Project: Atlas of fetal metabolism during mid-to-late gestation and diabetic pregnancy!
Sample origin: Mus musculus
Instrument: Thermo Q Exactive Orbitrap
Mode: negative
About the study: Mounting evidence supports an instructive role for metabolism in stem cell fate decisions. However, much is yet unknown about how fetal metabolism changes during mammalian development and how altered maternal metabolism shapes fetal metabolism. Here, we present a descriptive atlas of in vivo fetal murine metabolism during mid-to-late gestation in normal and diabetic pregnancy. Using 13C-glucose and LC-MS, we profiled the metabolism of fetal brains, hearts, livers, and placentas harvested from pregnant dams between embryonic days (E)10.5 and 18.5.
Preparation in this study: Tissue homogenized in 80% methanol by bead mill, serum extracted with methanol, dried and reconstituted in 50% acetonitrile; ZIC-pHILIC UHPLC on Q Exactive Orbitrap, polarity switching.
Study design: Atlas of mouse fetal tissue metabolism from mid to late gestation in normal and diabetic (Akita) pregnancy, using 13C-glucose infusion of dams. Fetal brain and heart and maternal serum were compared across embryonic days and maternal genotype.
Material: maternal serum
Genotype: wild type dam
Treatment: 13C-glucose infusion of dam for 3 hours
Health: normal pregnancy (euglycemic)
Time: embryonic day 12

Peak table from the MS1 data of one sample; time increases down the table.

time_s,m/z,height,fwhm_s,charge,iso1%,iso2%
594,149.0075,3.9e4,24,-,-,-
594,286.0121,3.7e4,51,-,-,-
594,326.9796,3.2e4,17,-,-,-
594,187.9942,2.4e4,24,-,-,-
594,231.9481,1.9e4,108,-,-,-
594,200.9418,1.6e4,54,-,-,-
594,293.9768,1.2e4,20,-,-,-
594,240.1423,8.0e3,27,-,-,-
598,158.9425,1.2e5,51,-,-,-
598,201.1343,9.7e4,24,-,-,-
598,224.9145,5.5e4,47,-,-,-
598,192.9182,5.4e4,51,-,-,-
598,176.9405,4.7e4,51,-,-,-
598,182.9432,2.1e4,67,-,-,-
598,258.8907,2.1e4,44,-,-,-
598,411.0880,1.4e4,31,-,-,-
598,220.9350,1.4e4,38,-,-,-
598,338.8685,1.3e4,34,-,-,-
598,260.9091,1.3e4,41,-,-,-
598,258.9022,1.0e4,17,-,-,-
598,300.8836,9.0e3,34,-,-,-
601,190.0343,9.9e4,20,-,-,-
601,146.0442,9.9e4,20,-,-,-
601,168.9797,4.3e4,21,-,-,-
601,229.9527,4.2e4,70,-,-,-
601,173.9561,3.2e4,34,-,-,-
601,289.0666,2.5e4,17,-,-,-
601,278.9195,2.2e4,51,-,-,-
601,125.8985,1.9e4,64,-,-,-
601,264.9073,1.6e4,38,-,-,-
601,274.9054,1.6e4,41,-,-,-
601,230.9032,1.4e4,44,-,-,-
601,338.8851,1.3e4,34,-,-,-
601,330.0382,1.2e4,41,-,-,-
601,408.8897,1.1e4,31,-,-,-
601,343.0621,1.1e4,20,-,-,-
601,138.9860,9.6e3,48,-,-,-
601,214.9257,9.1e3,24,-,-,-
601,360.8679,8.2e3,20,-,-,-
604,172.9565,2.8e5,38,-,-,-
